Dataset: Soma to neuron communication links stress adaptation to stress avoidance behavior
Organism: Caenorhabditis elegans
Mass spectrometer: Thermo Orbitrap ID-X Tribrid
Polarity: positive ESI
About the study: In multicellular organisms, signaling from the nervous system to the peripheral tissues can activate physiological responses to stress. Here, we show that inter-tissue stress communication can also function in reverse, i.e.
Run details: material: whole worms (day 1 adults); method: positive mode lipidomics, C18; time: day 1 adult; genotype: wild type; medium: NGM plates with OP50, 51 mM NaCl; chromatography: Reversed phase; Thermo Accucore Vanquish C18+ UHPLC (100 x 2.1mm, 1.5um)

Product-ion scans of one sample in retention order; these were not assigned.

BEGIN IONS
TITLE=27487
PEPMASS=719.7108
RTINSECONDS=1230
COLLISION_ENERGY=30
534.1512 31
432.5156 39
363.8093 32
111.1168 100
97.1011 64
83.0858 52
END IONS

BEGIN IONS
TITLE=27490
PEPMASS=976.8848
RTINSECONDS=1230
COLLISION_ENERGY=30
723.0627 57
720.5772 61
713.0018 65
631.5519 62
583.8190 55
562.0102 61
422.0134 56
102.1279 100
END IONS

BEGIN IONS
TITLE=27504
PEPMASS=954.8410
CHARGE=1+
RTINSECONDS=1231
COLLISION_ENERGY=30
143.4632 5
142.9018 4
130.3519 4
103.1314 10
102.1275 100
END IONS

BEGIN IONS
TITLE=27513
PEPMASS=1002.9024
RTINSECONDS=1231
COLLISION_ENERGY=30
739.4667 72
575.6092 74
508.4408 70
427.7811 80
301.1146 100
END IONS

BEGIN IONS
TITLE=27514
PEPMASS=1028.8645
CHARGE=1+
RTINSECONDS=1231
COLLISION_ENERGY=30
570.6558 99
540.0474 100
361.9233 95
250.4470 77
114.7594 82
END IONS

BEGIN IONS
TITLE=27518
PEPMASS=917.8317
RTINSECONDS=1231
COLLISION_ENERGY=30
827.4432 2
690.6695 2
633.5432 2
625.0836 2
617.5473 3
615.5326 4
605.5334 5
604.5405 3
603.5362 6
317.8271 2
135.1170 3
129.0789 2
128.1432 2
121.1015 4
109.1009 3
103.1309 12
102.1275 100
97.1013 3
END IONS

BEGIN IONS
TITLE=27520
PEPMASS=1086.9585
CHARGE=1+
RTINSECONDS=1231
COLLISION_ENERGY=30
656.6614 46
592.5741 100
591.5682 47
536.7501 35
END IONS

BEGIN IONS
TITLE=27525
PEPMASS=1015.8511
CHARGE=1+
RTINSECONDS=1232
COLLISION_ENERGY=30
796.1404 86
601.6942 83
355.9598 81
110.1001 100
109.9019 85
END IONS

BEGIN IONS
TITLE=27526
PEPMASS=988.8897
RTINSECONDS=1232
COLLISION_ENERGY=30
981.3804 80
867.2733 93
866.1671 79
773.1696 100
619.3230 90
604.5257 85
503.6634 77
490.6647 80
487.0342 86
446.3570 79
434.9178 81
428.1779 79
388.8982 76
271.2491 83
254.7787 77
225.2709 76
184.9420 97
160.9019 86
END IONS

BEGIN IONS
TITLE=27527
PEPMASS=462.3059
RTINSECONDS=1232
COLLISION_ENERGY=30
115.6214 12
103.5181 10
102.1277 40
92.3491 12
88.1120 100
61.5890 10
END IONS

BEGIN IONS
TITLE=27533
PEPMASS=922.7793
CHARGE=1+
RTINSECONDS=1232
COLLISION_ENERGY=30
627.5283 100
626.5227 86
601.5063 68
257.9897 44
223.9844 56
113.0922 42
97.1016 47
END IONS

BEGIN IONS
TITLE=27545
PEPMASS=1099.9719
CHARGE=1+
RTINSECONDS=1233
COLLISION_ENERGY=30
965.3004 44
591.5704 100
571.3088 50
END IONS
